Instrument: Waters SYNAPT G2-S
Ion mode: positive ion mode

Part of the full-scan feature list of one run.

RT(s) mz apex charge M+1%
647 449.198 5.8e2 - -
647 104.071 5.0e2 - -
647 771.601 4.3e2 - -
647 336.127 4.3e2 - -
647 759.212 4.3e2 - -
647 677.488 3.3e2 - -
647 191.130 3.2e2 - -
647 318.121 3.2e2 - -
647 178.098 2.9e2 - -
647 338.108 2.7e2 - -
647 299.146 2.6e2 - -
647 190.109 2.6e2 - -
647 733.552 2.2e2 - -
651 427.210 8.9e2 - -
651 185.114 7.3e2 - -
651 218.919 3.5e2 - -
651 176.009 3.1e2 - -
651 421.328 2.7e2 - -
651 686.195 2.1e2 - -
655 338.340 3.1e3 - -
655 213.145 1.0e3 - -
655 215.088 8.5e2 - -
655 429.317 5.0e2 - -
655 302.077 4.4e2 - -
655 151.123 4.2e2 - -
655 148.112 3.0e2 - -
660 786.818 5.7e2 - -
660 750.780 5.4e2 - -
660 691.491 5.4e2 - -
660 329.192 4.7e2 - -
660 333.333 4.7e2 - -
660 537.352 3.9e2 - -
660 286.950 3.8e2 - -
660 165.139 3.5e2 - -
660 190.134 2.8e2 - -
660 191.029 2.2e2 - -
663 582.398 2.5e3 2 58
663 579.920 1.3e3 - -
663 718.830 8.7e2 - -
663 285.202 6.7e2 - -
663 734.806 6.5e2 - -
663 147.091 4.2e2 - -
663 577.241 3.5e2 - -
663 380.897 3.2e2 - -
663 401.139 2.8e2 - -
663 240.232 2.8e2 - -
663 789.633 2.7e2 - -
663 540.791 2.5e2 - -
663 272.153 2.3e2 - -
663 143.959 2.1e2 - -
667 787.575 7.6e2 - -
667 677.473 4.2e2 - -
667 571.412 3.9e2 - -
667 155.154 2.9e2 - -
671 441.295 5.3e3 1 31
671 457.269 5.1e3 1 24
671 698.768 4.1e2 - -
671 336.125 3.0e2 - -
671 808.736 2.8e2 - -
675 317.119 2.5e3 - -
675 333.149 5.8e2 - -
675 352.101 5.4e2 - -
675 682.789 4.3e2 - -
675 153.102 4.3e2 - -
675 289.067 4.3e2 - -
675 164.143 3.9e2 - -
675 221.162 3.8e2 - -
675 421.321 2.8e2 - -
680 682.795 4.4e2 - -
680 533.217 3.8e2 - -
680 118.065 3.8e2 - -
680 195.122 3.6e2 - -
680 141.102 3.2e2 - -
680 362.150 3.1e2 - -
680 203.129 2.8e2 - -
680 207.123 2.5e2 - -
683 611.421 2.0e3 2 49
683 111.092 9.6e2 - -
683 326.377 9.3e2 - -
683 207.110 6.7e2 - -
683 786.826 4.8e2 - -
683 838.832 3.9e2 - -
683 489.190 3.6e2 - -
683 815.698 2.6e2 - -
683 130.159 2.6e2 - -
683 443.333 2.2e2 - -
683 172.152 2.2e2 - -
683 217.082 2.0e2 - -
688 110.071 8.1e2 - -
688 566.885 7.2e2 - -
688 758.216 3.9e2 - -
688 279.192 3.7e2 - -
688 399.306 3.3e2 - -
688 801.685 3.3e2 - -
688 152.082 2.8e2 - -
688 269.206 2.5e2 - -
688 472.810 2.2e2 - -
691 174.082 7.7e2 - -
691 588.804 4.0e2 - -
691 189.052 4.0e2 - -
691 318.121 4.0e2 - -
691 354.892 3.8e2 - -
691 327.249 3.7e2 - -
691 151.098 3.5e2 - -
691 305.157 3.5e2 - -
691 642.817 3.3e2 - -
691 770.850 3.0e2 - -
691 279.157 2.7e2 - -
691 150.091 2.6e2 - -
691 190.109 2.3e2 - -
691 166.950 2.3e2 - -
695 367.151 1.3e3 - -
695 383.122 7.5e2 - -
695 708.805 4.4e2 - -
695 437.204 3.1e2 - -
695 232.168 3.0e2 - -
695 336.130 2.4e2 - -
699 677.437 1.9e3 - -
699 171.149 1.7e3 - -
699 640.437 1.4e3 2 80
699 301.161 1.0e3 - -
699 163.098 8.1e2 - -
699 304.300 6.0e2 - -
699 761.563 5.8e2 - -
699 817.663 5.8e2 - -
699 190.096 3.9e2 - -
703 792.765 4.5e2 - -
703 572.833 4.2e2 - -
703 845.692 4.2e2 - -
703 747.544 3.7e2 - -
703 557.090 3.2e2 - -
703 159.100 3.0e2 - -
703 206.190 2.8e2 - -
708 148.112 4.9e2 - -
708 487.208 4.7e2 - -
708 359.202 4.4e2 - -
708 471.234 4.0e2 - -
708 133.076 3.5e2 - -
708 161.107 3.4e2 - -
708 448.885 2.6e2 - -
708 166.134 2.6e2 - -
708 323.181 2.4e2 - -
711 215.125 3.9e3 - -
711 122.096 1.6e3 - -
711 546.821 4.4e2 - -
711 262.180 4.3e2 - -
711 614.808 4.2e2 - -
711 724.775 4.1e2 - -
711 287.145 4.1e2 - -
711 268.850 3.4e2 - -
711 181.107 3.1e2 - -
711 188.118 3.0e2 - -
711 286.948 2.5e2 - -
711 299.183 2.5e2 - -
711 164.106 2.3e2 - -
716 273.166 3.0e3 - -
716 357.145 1.6e3 1 23
716 315.176 1.2e3 - -
716 469.325 9.7e2 - -
716 405.174 8.4e2 - -
716 135.003 7.9e2 - -
716 402.355 6.7e2 - -
716 430.242 4.2e2 - -
716 262.112 2.9e2 - -
716 789.633 2.7e2 - -
716 271.114 2.6e2 - -
716 747.558 2.4e2 - -
719 485.297 8.6e2 - -
719 152.118 8.0e2 - -
719 425.131 4.6e2 - -
719 333.151 3.7e2 - -
719 789.598 3.4e2 - -
719 100.076 2.9e2 - -
719 808.742 2.6e2 - -
719 621.271 2.4e2 - -
723 261.130 1.2e3 - -
723 669.457 1.0e3 - -
723 373.119 7.1e2 - -
723 255.119 6.3e2 - -
723 251.123 4.3e2 - -
723 277.103 4.1e2 - -
723 802.800 3.8e2 - -
723 218.920 3.7e2 - -
723 107.967 3.2e2 - -
728 174.127 1.4e3 - -
728 201.073 1.3e3 - -
728 802.792 6.0e2 - -
728 139.123 5.3e2 - -
728 398.238 4.3e2 - -
728 302.077 3.7e2 - -
728 435.164 3.6e2 - -
728 577.244 3.5e2 - -
728 345.185 3.3e2 - -
728 162.112 3.1e2 - -
728 779.145 3.1e2 - -
728 284.328 2.9e2 - -
728 834.739 2.8e2 - -
728 235.130 2.2e2 - -
728 788.576 2.1e2 - -
728 102.128 2.0e2 - -
